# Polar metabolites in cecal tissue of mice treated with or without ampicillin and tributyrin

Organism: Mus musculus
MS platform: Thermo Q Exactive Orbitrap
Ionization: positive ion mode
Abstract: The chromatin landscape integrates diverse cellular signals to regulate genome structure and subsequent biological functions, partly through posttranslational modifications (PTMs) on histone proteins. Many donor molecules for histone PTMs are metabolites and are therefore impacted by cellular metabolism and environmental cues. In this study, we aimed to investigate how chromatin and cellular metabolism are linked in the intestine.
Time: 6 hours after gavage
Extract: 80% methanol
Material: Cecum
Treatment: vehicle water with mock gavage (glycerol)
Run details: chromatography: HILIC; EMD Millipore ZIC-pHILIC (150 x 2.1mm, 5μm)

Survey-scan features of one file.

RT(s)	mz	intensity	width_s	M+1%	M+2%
112	475.297	6.6e5	11	30	-
112	492.323	5.1e5	9	31	-
114	720.553	1.7e6	15	43	-
114	718.537	1.4e6	15	48	-
114	770.569	9.6e5	15	-	-
114	867.516	8.7e5	13	54	-
116	385.273	9.5e5	13	27	2
116	627.535	1.1e6	16	33	-
116	838.558	1.0e6	11	51	-
116	849.505	1.0e6	15	58	-
116	836.542	7.9e5	11	47	-
118	766.560	3.1e6	11	43	18
118	605.550	1.1e6	14	-	-
118	792.579	4.9e5	9	36	-
122	577.519	1.0e7	14	39	8
122	680.480	4.8e6	14	39	11
122	575.503	2.7e6	16	38	-
122	603.534	2.0e6	16	45	-
122	704.582	1.8e6	12	49	-
122	742.635	1.4e6	11	41	-
122	599.503	1.1e6	18	39	-
122	581.242	6.8e5	11	-	-
122	758.221	6.2e5	11	77	50
122	626.537	6.0e5	12	-	-
122	536.165	5.9e5	12	-	-
122	684.202	5.4e5	11	-	-
122	867.705	5.4e5	12	66	-
123	391.284	1.2e6	12	27	-
123	277.180	4.9e5	12	17	-
123	654.331	6.8e7	12	36	8
123	637.305	4.6e7	11	36	8
123	621.310	2.5e7	11	35	7
123	638.336	1.9e7	11	37	8
123	531.274	1.6e7	12	39	8
123	663.453	1.3e7	11	48	11
123	548.300	7.0e6	12	35	8
123	714.604	3.6e6	10	42	12
123	680.582	3.2e6	11	51	21
123	670.467	3.0e6	11	39	12
123	634.540	3.0e6	12	42	-
123	698.498	2.1e6	11	41	9
123	670.308	1.9e6	14	42	-
123	652.551	1.9e6	12	42	-
123	653.282	1.8e6	11	-	-
123	674.462	1.7e6	12	39	17
123	628.552	1.6e6	11	40	18
123	601.519	1.6e6	14	45	-
123	678.566	1.6e6	14	57	-
123	706.597	1.5e6	12	41	-
123	668.546	1.5e6	11	60	24
123	617.513	1.3e6	12	37	-
123	633.508	1.3e6	11	44	-
123	615.498	1.2e6	11	50	-
123	653.440	1.1e6	11	-	-
123	642.531	1.1e6	11	55	-
123	654.566	1.0e6	11	56	-
123	607.492	9.6e5	11	32	-
123	608.524	9.4e5	12	45	-
123	666.530	9.4e5	11	40	-
123	631.493	9.3e5	11	42	-
123	591.498	9.1e5	11	42	-
123	650.536	8.2e5	12	-	-
123	589.482	7.9e5	12	44	-
123	853.727	7.2e5	11	-	-
123	678.331	7.2e5	11	30	-
123	647.459	6.9e5	13	-	-
123	573.488	6.7e5	12	35	-
123	549.488	6.6e5	14	48	-
123	869.721	6.5e5	11	47	-
123	613.482	6.3e5	9	60	-
123	632.524	6.1e5	11	-	-
123	851.712	6.1e5	12	82	-
123	605.477	5.8e5	12	-	-
123	656.582	5.6e5	12	-	-
123	708.613	5.5e5	12	47	-
123	606.553	5.5e5	14	-	-
123	593.514	5.2e5	9	60	-
123	551.503	5.2e5	12	43	-
125	636.556	3.1e6	12	43	-
125	610.540	2.6e6	12	44	-
125	723.660	1.6e6	9	48	-
125	662.571	1.6e6	14	39	19
125	638.571	1.2e6	12	46	-
125	651.537	7.5e5	14	-	-
125	660.578	7.3e5	10	-	-
125	520.509	7.3e5	9	-	-
125	538.519	6.3e5	9	-	-
125	612.556	6.0e5	10	42	-
125	640.515	5.4e5	11	55	-
125	608.473	5.3e5	12	-	-
125	652.498	5.0e5	12	43	-
127	338.341	8.2e7	10	24	3
127	226.180	7.7e6	10	14	-
127	244.191	4.2e6	10	14	-
127	354.336	3.6e6	12	24	3
127	209.154	1.4e6	10	14	-
127	366.373	1.3e6	9	26	-
127	208.170	1.2e6	10	16	-
127	135.080	1.1e6	7	9	-
127	198.185	8.0e5	12	15	-
127	173.132	7.2e5	10	13	-
127	72.996	6.9e5	7	-	-
127	191.143	6.7e5	12	16	-
127	209.177	5.6e5	10	20	-
127	414.321	5.6e5	16	26	-
127	675.675	6.6e7	9	50	12
127	590.426	7.2e6	14	34	9
127	634.452	7.0e6	12	35	7
127	678.478	6.4e6	12	37	-
127	546.400	6.3e6	14	33	8
127	647.644	6.3e6	9	45	13
127	722.505	5.3e6	16	41	-
127	502.373	4.7e6	14	32	-
127	458.347	3.2e6	14	29	-
127	703.707	2.0e6	9	64	-
127	673.660	2.0e6	10	58	-
127	458.420	1.8e6	12	27	-
127	751.511	1.7e6	9	70	18
127	854.580	1.5e6	17	51	-
127	576.410	1.1e6	12	29	-
127	620.437	1.1e6	12	-	-
127	532.384	7.7e5	14	-	-
127	708.489	6.2e5	10	44	-
127	628.182	6.0e5	14	-	-
128	393.286	3.6e7	17	22	3
128	352.321	1.2e7	14	24	-
128	336.326	1.2e7	16	23	-
128	376.259	6.3e6	17	21	3
128	310.310	5.5e6	10	22	3
128	390.321	3.3e6	16	20	3
128	334.310	1.0e6	14	24	-
128	355.368	6.4e5	12	29	-
128	359.316	5.8e5	12	29	-
128	368.316	5.4e5	17	22	-
129	766.533	4.0e6	24	52	84
129	450.378	2.1e6	12	30	-
129	488.358	6.5e5	14	-	-
129	444.331	5.3e5	12	-	-
130	355.284	2.5e6	16	22	2
130	373.295	2.2e6	16	20	-
130	282.279	2.2e6	14	19	-
130	422.347	1.6e6	14	25	-
130	308.295	1.4e6	17	-	-
130	324.290	1.1e6	17	20	-
130	331.284	9.7e5	14	20	-
130	387.310	8.6e5	14	27	-
130	398.241	7.3e5	7	-	-
130	405.321	6.1e5	14	-	-
130	326.305	5.7e5	17	26	-
130	810.599	5.5e7	21	51	27
130	808.583	3.1e7	21	50	-
130	834.599	1.4e7	17	50	-
130	832.584	5.1e6	17	49	-
130	838.629	3.7e6	19	-	-
130	776.557	2.7e6	17	-	-
130	818.604	2.4e6	16	57	-
130	830.568	2.2e6	17	55	-
130	619.613	1.9e6	12	45	-
130	820.619	1.8e6	16	-	-
130	453.167	1.8e6	10	34	-
130	822.634	1.3e6	14	60	-
130	797.587	1.2e6	21	-	-
130	860.615	1.2e6	14	44	-
130	858.599	1.1e6	14	39	-
130	840.642	9.8e5	23	43	-
130	862.630	9.6e5	16	68	-
130	864.645	6.8e5	16	-	-
130	699.407	6.1e5	9	-	-
130	842.661	5.7e5	25	-	-
130	504.425	5.0e5	14	-	-
132	415.211	3.0e7	16	28	4
132	432.238	1.5e7	16	27	4
132	119.085	3.4e6	14	-	-
132	281.138	1.7e6	16	-	-
132	135.080	1.1e6	10	-	-
132	348.311	7.8e5	14	21	-
132	357.300	6.1e5	14	20	-
132	806.568	2.3e7	19	47	-
132	794.604	1.1e7	17	48	-
132	836.614	7.7e6	19	49	-
132	766.573	7.5e6	19	46	-
132	792.589	6.2e6	16	45	-
132	751.545	3.9e6	21	-	-
132	774.541	2.5e6	17	49	-
132	790.573	2.4e6	16	59	-
132	790.537	1.2e6	14	-	-
132	780.588	1.2e6	26	-	-
132	824.651	7.1e5	17	-	-
132	846.441	6.3e5	12	-	-
132	816.587	5.5e5	10	74	-
134	298.274	6.9e5	16	20	-
134	370.331	6.2e5	16	32	-
134	353.269	5.5e5	14	24	-
134	72.996	5.2e5	9	-	-
134	839.634	1.7e6	19	-	-
134	764.558	1.6e6	17	54	-
134	777.561	1.3e6	17	-	-
135	296.258	3.0e6	16	20	3
135	294.243	1.0e6	17	19	-
135	387.193	8.6e5	16	23	-
